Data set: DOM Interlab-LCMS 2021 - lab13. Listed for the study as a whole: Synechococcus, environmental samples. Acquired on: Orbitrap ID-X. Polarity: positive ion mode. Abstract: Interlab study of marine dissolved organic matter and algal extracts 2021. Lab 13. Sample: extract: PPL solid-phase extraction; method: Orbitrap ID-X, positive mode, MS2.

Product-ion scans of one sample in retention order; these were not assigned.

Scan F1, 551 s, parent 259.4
40-100% | 213.3	195.3	167.3	153.2	149.2	131.2
10-40% | 227.4	181.3	139.2	133.2	125.2	121.2	107.2	91.1	81.2	67.1
0-10% | 55.1

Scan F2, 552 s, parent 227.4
40-100% | 195.3	167.3	153.2	149.2	131.2	125.2	121.2
10-40% | 213.3	139.2	133.2	107.2	93.2	91.1	81.2	79.1	67.1	55.1
0-10% | 120.1	69.1

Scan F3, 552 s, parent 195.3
40-100% | 195.3	167.3	149.2	131.2	125.2
10-40% | 153.2	135.2	125.2	121.2	119.2	107.2	93.2	91.1	89.1	79.1	67.1	55.1
0-10% | 146.9	135.2	114.1	73.0	69.1

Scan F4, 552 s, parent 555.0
40-100% | 555.0
10-40% | 536.9	518.9	173.5
0-10% | 537.9	519.9	519.8	519.7	505.7	505.7	501.7	500.9	487.7	480.8	477.6	473.7	462.8	444.8	312.5	238.4	156.3	95.2

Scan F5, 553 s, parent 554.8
40-100% | 555.0
10-40% | 536.9	518.9
0-10% | 537.9	537.8	537.7	519.9	519.7	519.7	505.7	505.7	501.7	500.9	487.7	480.8	462.8	444.8	312.5	238.4	173.5	156.3	95.2

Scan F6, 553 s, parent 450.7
40-100% | 450.8	288.6
10-40% | 450.7	433.7	433.6	419.6	415.6	415.6	401.6	387.6	373.5	355.5	289.6	227.4
0-10% | 450.7	415.6	412.7	383.5	359.5	355.5	270.5

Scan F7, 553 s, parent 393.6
40-100% | 377.6	345.5
10-40% | 393.6	393.5	377.5	375.6	361.5	361.5	359.5	359.5	343.5	327.5	315.5	299.5	255.4	165.2

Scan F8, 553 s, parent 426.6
40-100% | 409.6	391.6	377.5	363.5	359.5	349.5	331.5	317.5
10-40% | 426.6	391.6	345.5	335.5	303.5	299.4	271.4	131.2

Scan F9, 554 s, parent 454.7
40-100% | 437.7	437.6	419.6	419.6	405.6	405.6	387.6	387.5	377.5	359.5	359.5	345.5	345.4	299.4
10-40% | 454.7	454.7	438.7	422.8	401.6	391.6	327.4	313.4

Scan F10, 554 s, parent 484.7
40-100% | 467.7	467.7	449.7	449.6	436.6	435.6	435.6	431.6	417.6	417.6	389.5	375.5	357.5
10-40% | 484.7	468.7	450.7	450.6	407.6	403.6	403.5	399.6	389.6

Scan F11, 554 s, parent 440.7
40-100% | 423.6	423.6	405.6	391.6	391.5	373.5	345.5
10-40% | 440.7	377.6	377.5	363.5	363.5	359.5	345.5	331.5	327.5	313.5

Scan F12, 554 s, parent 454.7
40-100% | 437.7	437.6	419.6	419.6	405.6	405.6	401.6	391.6	387.6	387.5	377.5	363.5	359.5	359.5	345.5	341.5
10-40% | 454.7	454.7	454.7	422.8	299.4

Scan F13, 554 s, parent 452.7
40-100% | 452.7	435.6	417.6	403.6	385.5	375.6	357.5
10-40% | 452.8	452.7	452.6	435.7	435.6	417.6	403.5	399.6	389.6	375.5	371.6	343.5	339.5

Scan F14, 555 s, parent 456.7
40-100% | 439.6	421.6	407.6	389.5	361.5
10-40% | 456.7	439.7	421.6	407.5	393.6	379.6	375.5	365.5	357.5	347.5	343.5	329.5	301.4

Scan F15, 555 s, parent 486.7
40-100% | 469.7	452.6	451.7	451.6	437.6	437.6	419.6	405.6	391.6	387.5	377.5	359.5	345.5	173.5
10-40% | 486.8	470.7	419.6	409.6	373.5	299.4

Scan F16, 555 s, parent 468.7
40-100% | 453.7	453.6	435.6	435.6	421.6	421.6	403.6	375.6	375.5
10-40% | 454.7	435.7	417.6	403.5	393.6	393.5	385.5	361.5	361.5	343.5

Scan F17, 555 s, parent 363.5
40-100% | 363.5	363.5	347.5	347.5	331.5	329.5	285.4	143.2
10-40% | 346.5	345.5	313.5	303.5	257.4	243.4	225.4	215.3

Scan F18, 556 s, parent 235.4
40-100% | 235.4	217.3
10-40% | 207.3	189.3	175.3	175.2	171.3	137.2	133.2	123.2	119.2	105.2	97.2	93.2	91.1	81.2
0-10% | 135.2

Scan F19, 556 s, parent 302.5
40-100% | 253.4	235.4
10-40% | 217.3	207.3	189.3	171.3
0-10% | 254.4	225.4	199.3	161.3	157.3	151.2	147.3	135.3	119.2	111.2

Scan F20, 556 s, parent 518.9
40-100% | 518.9
10-40% | 500.8
0-10% | 518.8	518.7	502.7	501.8	501.7	501.7	487.7	486.7	483.8	483.7	483.7	482.8	469.6	456.8	455.7	451.6	447.7	173.5	127.2

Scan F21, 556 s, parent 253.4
40-100% | 235.4	217.3	207.3	189.3	171.3	111.2
10-40% | 253.4	221.3	199.3	161.3	157.3	151.2	133.2	119.2	105.2	97.2	55.1
0-10% | 85.1

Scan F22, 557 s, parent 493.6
40-100% | 493.6
10-40% | 493.7	477.7	211.4	157.3	143.2	133.2	131.2	119.2	117.2	105.2	93.2	89.1	85.1
0-10% | 493.7	493.7	476.7	459.7	171.3	169.3	129.2	91.1

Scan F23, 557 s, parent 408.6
40-100% | 408.6	391.6	373.5	359.5	331.5
10-40% | 408.6	391.6	377.5	373.6	345.5	341.5	317.5	313.5	299.4	285.4	271.4

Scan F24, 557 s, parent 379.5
40-100% | 379.5	363.5	347.5	345.5	319.5	301.4	287.4	285.4	259.4	250.3	232.3
10-40% | 379.6	317.5	313.5	269.4	241.4

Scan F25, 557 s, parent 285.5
40-100% | 253.4	235.4	217.3	207.3	189.3	143.2	111.2
10-40% | 285.4	199.3	175.3	171.3	151.2	147.3	137.2	111.2	69.1

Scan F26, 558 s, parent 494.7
40-100% | 494.6	477.7	459.7
10-40% | 494.7	478.7	477.7	477.6	460.7	459.7	445.7	445.6	445.6	431.6	427.6	417.6	403.6	399.6	399.6	385.5	367.5	119.2	93.2

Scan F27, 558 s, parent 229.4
40-100% | 215.3	151.3	133.2
10-40% | 179.3	161.3	109.2	107.2	105.2	91.1	67.1
0-10% | 197.3	143.2	123.2	119.2	93.2	81.2	55.1

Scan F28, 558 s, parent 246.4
40-100% | 215.3	133.2
10-40% | 229.4	197.3	179.3	161.3	151.3
0-10% | 211.3	143.2	119.2	109.2	107.2	105.2	91.1	81.2	67.1

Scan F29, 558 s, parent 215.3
40-100% | 215.3	151.3	133.2
10-40% | 197.3	179.3	161.3	109.2	107.2	105.2	91.1	81.2	67.1
0-10% | 143.2	123.2	119.2	93.2	55.1

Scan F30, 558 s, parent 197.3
40-100% | 133.2	91.1
10-40% | 197.3	179.3	161.3	151.3	137.2	119.2	109.2	107.2	105.2	95.1	93.2	81.2	79.1	67.1	55.1
0-10% | 85.1	69.1
